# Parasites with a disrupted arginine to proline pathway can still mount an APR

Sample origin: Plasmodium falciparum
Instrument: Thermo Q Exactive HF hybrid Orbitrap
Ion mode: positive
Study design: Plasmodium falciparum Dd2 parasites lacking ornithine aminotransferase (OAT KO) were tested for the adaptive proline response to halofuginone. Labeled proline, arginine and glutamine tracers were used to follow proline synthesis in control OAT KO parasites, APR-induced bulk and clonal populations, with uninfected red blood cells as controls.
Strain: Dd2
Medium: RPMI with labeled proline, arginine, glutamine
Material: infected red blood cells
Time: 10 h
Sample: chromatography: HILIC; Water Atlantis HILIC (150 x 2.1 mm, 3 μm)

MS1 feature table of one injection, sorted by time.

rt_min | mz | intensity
6.02 | 368.351 | 4.9e5
6.02 | 197.173 | 4.6e5
6.04 | 141.000 | 5.4e5
6.05 | 100.075 | 3.1e6
6.05 | 131.162 | 2.6e6
6.05 | 172.133 | 6.9e5
6.06 | 102.128 | 7.0e5
6.07 | 172.133 | 7.6e5
6.07 | 342.336 | 6.0e5
6.07 | 580.300 | 5.5e5
6.08 | 187.144 | 4.7e5
6.09 | 246.094 | 1.1e6
6.09 | 118.065 | 6.8e5
6.09 | 203.139 | 7.0e5
6.10 | 554.287 | 2.8e6
6.10 | 158.027 | 1.7e6
6.10 | 141.000 | 6.5e5
6.10 | 118.065 | 6.2e5
6.10 | 187.225 | 3.1e6
6.10 | 556.302 | 2.8e6
6.11 | 74.096 | 9.2e5
6.11 | 172.133 | 7.4e5
6.11 | 102.128 | 6.9e5
6.13 | 552.269 | 1.1e6
6.13 | 100.075 | 3.1e6
6.13 | 246.094 | 1.6e6
6.13 | 224.113 | 5.6e5
6.15 | 508.303 | 3.6e6
6.15 | 528.271 | 4.6e5
6.16 | 102.128 | 6.8e5
6.17 | 203.139 | 2.3e6
6.17 | 506.287 | 1.0e6
6.17 | 100.076 | 2.9e6
6.18 | 197.173 | 4.1e5
6.19 | 100.075 | 3.2e6
6.19 | 124.087 | 2.4e6
6.19 | 172.133 | 7.2e5
6.19 | 482.287 | 7.3e5
6.20 | 118.065 | 6.5e5
6.20 | 223.107 | 4.6e5
6.20 | 187.225 | 2.4e6
6.20 | 102.128 | 7.1e5
6.22 | 74.096 | 1.1e6
6.22 | 194.115 | 4.1e5
6.23 | 187.225 | 2.5e6
6.23 | 124.087 | 2.4e6
6.23 | 195.088 | 8.8e5
6.23 | 100.075 | 3.1e6
6.23 | 144.982 | 1.8e6
6.24 | 146.980 | 1.0e6
6.24 | 118.065 | 6.4e5
6.24 | 197.173 | 4.1e5
6.25 | 552.329 | 4.6e5
6.26 | 74.096 | 1.0e6
6.27 | 187.225 | 2.3e6
6.27 | 172.133 | 6.3e5
6.27 | 131.162 | 4.4e5
6.27 | 144.982 | 3.2e6
6.27 | 102.128 | 7.8e5
6.29 | 126.022 | 2.1e6
6.29 | 172.133 | 5.8e5
6.30 | 263.073 | 7.6e5
6.30 | 624.349 | 5.8e5
6.30 | 74.096 | 1.0e6
6.30 | 127.073 | 4.0e5
6.31 | 126.022 | 2.4e6
6.31 | 158.027 | 1.8e6
6.31 | 194.115 | 4.8e5
6.31 | 141.000 | 6.4e5
6.32 | 118.065 | 6.2e5
6.32 | 126.022 | 2.7e6
6.32 | 530.324 | 8.3e5
6.32 | 127.073 | 4.3e5
6.33 | 152.070 | 9.3e5
6.33 | 158.027 | 1.5e6
6.33 | 169.986 | 4.2e5
6.34 | 235.180 | 1.3e6
6.34 | 197.173 | 4.6e5
6.34 | 526.292 | 4.5e5
6.34 | 528.308 | 4.4e5
6.35 | 158.027 | 1.7e6
6.35 | 102.128 | 7.8e5
6.35 | 141.000 | 6.0e5
6.35 | 118.065 | 6.2e5
6.36 | 502.292 | 2.1e6
6.37 | 187.225 | 2.0e6
6.37 | 124.087 | 2.3e6
6.37 | 130.159 | 2.3e6
6.37 | 152.070 | 1.1e6
6.37 | 74.096 | 1.1e6
6.37 | 146.980 | 7.3e5
6.37 | 194.115 | 5.9e5
6.37 | 100.075 | 3.2e6
6.37 | 187.225 | 2.3e6
6.37 | 171.084 | 1.9e6
6.37 | 236.114 | 8.8e5
6.37 | 197.173 | 4.4e5
6.39 | 102.128 | 9.1e5
6.39 | 480.308 | 7.0e5
6.39 | 158.027 | 1.6e6
6.39 | 216.085 | 1.0e6
6.39 | 203.052 | 7.2e5
6.39 | 141.000 | 6.2e5
6.39 | 118.065 | 6.1e5
6.41 | 196.170 | 3.3e6
6.41 | 124.087 | 2.2e6
6.41 | 102.128 | 9.5e5
6.41 | 195.088 | 8.2e5
6.41 | 365.105 | 6.2e5
6.43 | 118.065 | 6.1e5
6.43 | 130.159 | 1.8e6
6.43 | 482.323 | 4.0e5
6.44 | 165.113 | 9.3e5
6.45 | 100.076 | 3.0e6
6.45 | 194.115 | 5.8e5
6.45 | 124.087 | 2.3e6
6.45 | 102.128 | 9.7e5
6.45 | 236.114 | 7.3e5
6.45 | 540.498 | 5.4e5
6.46 | 244.079 | 4.5e5
6.47 | 172.133 | 5.7e5
6.47 | 204.056 | 5.2e5
6.48 | 74.096 | 1.1e6
6.48 | 124.087 | 2.4e6
6.48 | 187.225 | 1.8e6
6.48 | 102.128 | 1.0e6
6.48 | 146.980 | 6.9e5
6.49 | 165.113 | 1.3e6
6.49 | 307.274 | 7.6e5
6.49 | 294.087 | 6.2e5
6.49 | 194.115 | 6.2e5
6.50 | 158.027 | 1.5e6
6.50 | 195.036 | 9.8e5
6.50 | 118.065 | 6.2e5
6.50 | 141.000 | 5.6e5
6.51 | 139.123 | 9.0e5
6.51 | 100.076 | 3.2e6
6.51 | 187.225 | 1.8e6
6.51 | 165.113 | 1.4e6
6.51 | 143.118 | 1.1e6
6.51 | 172.133 | 5.3e5
6.51 | 248.200 | 4.1e5
6.51 | 512.467 | 4.1e5
6.51 | 171.149 | 4.1e5
6.52 | 195.036 | 1.6e6
6.52 | 156.138 | 4.4e5
6.52 | 158.027 | 1.3e6
6.52 | 102.128 | 9.6e5
6.53 | 100.076 | 3.0e6
6.53 | 165.113 | 1.4e6
6.53 | 143.118 | 1.2e6
6.53 | 74.096 | 1.1e6
6.53 | 194.115 | 6.1e5
6.53 | 141.000 | 5.0e5
6.54 | 158.027 | 1.4e6
6.54 | 124.087 | 3.1e6
6.54 | 195.036 | 2.5e6
6.54 | 102.128 | 9.7e5
6.54 | 156.138 | 5.4e5
6.54 | 385.378 | 4.1e5
6.55 | 100.075 | 2.9e6
6.55 | 146.980 | 6.5e5
6.56 | 141.000 | 5.1e5
6.57 | 195.036 | 3.4e6
6.57 | 158.027 | 1.3e6
6.57 | 102.128 | 1.0e6
6.57 | 194.115 | 5.6e5
6.57 | 171.149 | 5.6e5
6.57 | 172.133 | 5.5e5
6.58 | 265.089 | 6.3e5
6.58 | 143.118 | 1.3e6
6.58 | 118.065 | 5.6e5
6.59 | 158.027 | 1.3e6
6.59 | 125.107 | 5.2e5
6.59 | 102.128 | 9.6e5
6.59 | 146.980 | 5.7e5
6.61 | 195.036 | 4.0e6
6.61 | 187.225 | 1.6e6
6.61 | 101.071 | 1.1e6
6.61 | 100.112 | 7.1e5
6.62 | 100.076 | 2.7e6
6.62 | 158.027 | 1.4e6
6.62 | 195.036 | 3.6e6
6.62 | 74.096 | 1.4e6
6.62 | 146.980 | 4.1e5
6.63 | 279.093 | 9.3e5
6.63 | 790.573 | 8.2e5
6.63 | 172.133 | 5.7e5
6.64 | 100.076 | 2.6e6
6.65 | 118.065 | 4.4e5
6.65 | 780.588 | 5.4e5
6.66 | 187.225 | 1.2e6
6.66 | 279.093 | 6.9e5
6.66 | 155.154 | 4.0e5
6.66 | 124.087 | 3.3e6
6.66 | 476.373 | 1.3e6
6.66 | 456.404 | 7.7e5
6.67 | 144.982 | 5.3e5
6.67 | 792.588 | 1.5e6
6.67 | 86.950 | 5.7e5
6.68 | 796.619 | 2.9e6
6.68 | 796.584 | 1.2e6
6.68 | 764.557 | 4.6e5
6.68 | 100.075 | 2.3e6
6.68 | 205.097 | 1.6e6
6.68 | 87.062 | 6.6e5
6.68 | 86.951 | 6.1e5
6.69 | 454.388 | 1.5e6
6.69 | 772.620 | 1.2e6
6.69 | 770.601 | 1.1e6
6.69 | 227.125 | 5.3e5
6.69 | 102.128 | 1.0e6
6.70 | 783.604 | 4.1e5
6.70 | 158.027 | 1.3e6
6.70 | 87.062 | 1.2e6
6.70 | 141.000 | 5.0e5
6.71 | 86.950 | 2.4e6
6.71 | 474.357 | 1.7e6
6.71 | 86.951 | 1.5e6
6.71 | 87.063 | 7.4e5
6.71 | 195.640 | 6.6e5
6.71 | 442.388 | 6.5e5
6.71 | 195.643 | 5.0e5
6.72 | 780.552 | 3.9e6
6.72 | 87.398 | 1.1e6
6.72 | 140.143 | 8.0e5
6.73 | 448.341 | 3.5e6
6.73 | 440.372 | 7.1e5
6.73 | 87.174 | 1.2e6
6.73 | 452.372 | 1.2e6
6.73 | 87.623 | 4.1e5
6.74 | 87.398 | 2.5e6
6.74 | 196.169 | 1.9e6
6.74 | 87.399 | 1.4e6
6.74 | 102.128 | 1.1e6
6.74 | 87.622 | 9.2e5
6.74 | 196.648 | 6.4e5
6.74 | 196.651 | 4.6e5
6.74 | 87.510 | 1.2e6
6.74 | 87.511 | 7.2e5
6.74 | 87.286 | 5.3e5
6.75 | 450.357 | 2.9e6
6.75 | 124.087 | 1.8e6
6.75 | 730.573 | 1.4e6
6.75 | 775.602 | 1.1e6
6.76 | 141.000 | 4.6e5
6.76 | 774.599 | 2.2e6
6.76 | 770.603 | 1.3e6
6.76 | 107.091 | 8.0e5
6.76 | 774.634 | 7.3e5
6.76 | 107.093 | 6.5e5
6.76 | 754.536 | 4.2e5
6.77 | 772.583 | 3.0e6
6.77 | 190.143 | 1.1e6
6.77 | 716.557 | 7.2e5
6.77 | 728.558 | 4.5e5
6.77 | 190.395 | 4.1e5
6.77 | 84.619 | 1.6e6
6.77 | 190.146 | 5.7e5
6.78 | 84.508 | 2.9e6
6.78 | 84.395 | 2.3e6
6.79 | 770.566 | 4.3e5
6.79 | 84.508 | 3.5e6
6.79 | 189.640 | 1.6e6
6.79 | 84.620 | 1.5e6
6.79 | 189.643 | 1.2e6
6.79 | 189.891 | 7.5e5
6.79 | 189.894 | 5.9e5
6.79 | 84.732 | 4.9e5
6.80 | 84.508 | 2.3e6
6.80 | 84.396 | 1.9e6
6.82 | 763.602 | 3.8e6
6.82 | 184.073 | 2.7e6
6.82 | 746.569 | 2.0e6
6.82 | 744.553 | 1.5e6
6.82 | 718.573 | 1.3e6
6.82 | 84.619 | 1.1e6
6.82 | 84.620 | 6.5e5
6.82 | 748.620 | 2.2e6
6.82 | 748.583 | 2.1e6
6.82 | 84.508 | 1.9e6
6.82 | 100.075 | 1.9e6
6.82 | 737.577 | 1.2e6
6.83 | 84.395 | 1.7e6
6.83 | 196.169 | 2.0e6
6.83 | 81.617 | 1.9e6
6.83 | 731.540 | 1.1e6
6.83 | 81.729 | 8.7e5
6.84 | 100.075 | 2.3e6
6.84 | 416.363 | 4.3e5
6.84 | 81.618 | 1.7e6
6.84 | 412.341 | 8.7e5
6.85 | 730.537 | 2.5e6
6.85 | 183.640 | 5.2e5
6.85 | 452.336 | 4.7e5
6.85 | 183.643 | 4.1e5
6.85 | 720.552 | 2.1e6
6.86 | 196.169 | 2.2e6
6.86 | 102.128 | 6.6e5
6.87 | 101.071 | 1.0e6
6.87 | 130.159 | 5.0e5
6.87 | 100.084 | 9.7e5
6.87 | 100.085 | 8.5e5
6.87 | 258.169 | 8.0e5
6.87 | 728.519 | 5.4e5
6.88 | 100.075 | 2.5e6
6.88 | 422.325 | 1.6e6
6.88 | 382.271 | 1.0e6
6.88 | 216.085 | 9.5e5
6.88 | 118.065 | 6.0e5
6.88 | 138.128 | 4.3e5
6.89 | 158.027 | 1.7e6
6.89 | 231.116 | 7.0e5
6.89 | 141.000 | 5.8e5
6.90 | 100.076 | 2.3e6
6.90 | 128.131 | 1.3e6
6.90 | 423.329 | 4.5e5
6.90 | 398.326 | 2.3e6
6.90 | 776.579 | 8.6e5
6.90 | 143.118 | 7.2e5
6.91 | 124.087 | 3.1e6
6.91 | 102.128 | 5.7e5
6.91 | 196.170 | 2.7e6
6.91 | 173.130 | 2.6e6
6.91 | 144.982 | 5.2e5
6.91 | 172.133 | 4.1e5
6.92 | 221.092 | 1.0e6
6.92 | 774.563 | 9.0e5
6.92 | 103.054 | 5.8e5
6.92 | 260.106 | 5.0e5
6.93 | 175.140 | 3.2e6
6.93 | 149.060 | 4.4e5
6.93 | 158.027 | 1.6e6
6.93 | 141.000 | 5.3e5
6.94 | 386.326 | 3.0e6
6.94 | 100.076 | 2.5e6
6.94 | 127.125 | 1.5e6
6.94 | 198.185 | 3.8e6
6.94 | 101.071 | 1.1e6
6.94 | 210.050 | 5.3e5
6.95 | 196.170 | 2.7e6
6.95 | 102.128 | 5.8e5
6.95 | 74.096 | 1.0e6
6.95 | 130.097 | 5.7e5
6.95 | 172.133 | 4.6e5
6.97 | 130.097 | 7.8e5
6.97 | 279.093 | 7.1e5
6.97 | 130.159 | 5.3e5
6.98 | 167.090 | 1.2e6
6.98 | 130.097 | 1.0e6
6.98 | 288.289 | 6.7e5
6.99 | 101.071 | 1.2e6
7.00 | 182.081 | 3.2e6
7.00 | 100.075 | 2.5e6
7.00 | 165.054 | 5.8e5
7.00 | 200.085 | 5.6e5
7.00 | 136.076 | 4.9e5
7.00 | 139.131 | 1.1e6
7.01 | 101.071 | 1.6e6
7.01 | 130.097 | 1.0e6
7.01 | 130.159 | 5.7e5
7.01 | 100.076 | 2.6e6
7.01 | 144.982 | 4.4e5
7.02 | 196.169 | 2.6e6
7.02 | 124.087 | 2.4e6
7.02 | 200.085 | 1.8e6
7.02 | 136.076 | 1.5e6
7.02 | 183.084 | 1.2e6
7.02 | 195.088 | 4.7e5
7.02 | 198.185 | 3.7e6
7.02 | 130.097 | 8.2e5
7.02 | 141.000 | 4.8e5
7.03 | 165.055 | 2.6e6
7.03 | 226.045 | 7.9e5
7.03 | 118.065 | 5.3e5
7.03 | 100.076 | 2.3e6
7.04 | 165.055 | 3.0e6
7.04 | 196.170 | 2.6e6
7.04 | 365.277 | 5.2e5
7.04 | 123.044 | 4.3e5
7.04 | 200.085 | 2.9e6
7.04 | 124.087 | 2.6e6
7.04 | 166.086 | 2.1e6
7.04 | 136.076 | 1.9e6
7.04 | 74.096 | 1.5e6
7.04 | 102.128 | 6.1e5
7.04 | 130.159 | 5.7e5
7.04 | 146.165 | 5.2e5
7.04 | 343.295 | 4.7e5
7.05 | 406.131 | 2.2e6
7.06 | 644.425 | 1.3e6
7.06 | 158.027 | 1.2e6
7.06 | 624.449 | 5.6e5
7.06 | 141.000 | 4.7e5
7.08 | 292.132 | 7.1e5
7.08 | 318.167 | 5.2e5
7.08 | 130.159 | 4.8e5
7.08 | 184.073 | 1.7e6
7.09 | 166.086 | 1.5e6
7.09 | 118.065 | 4.6e5
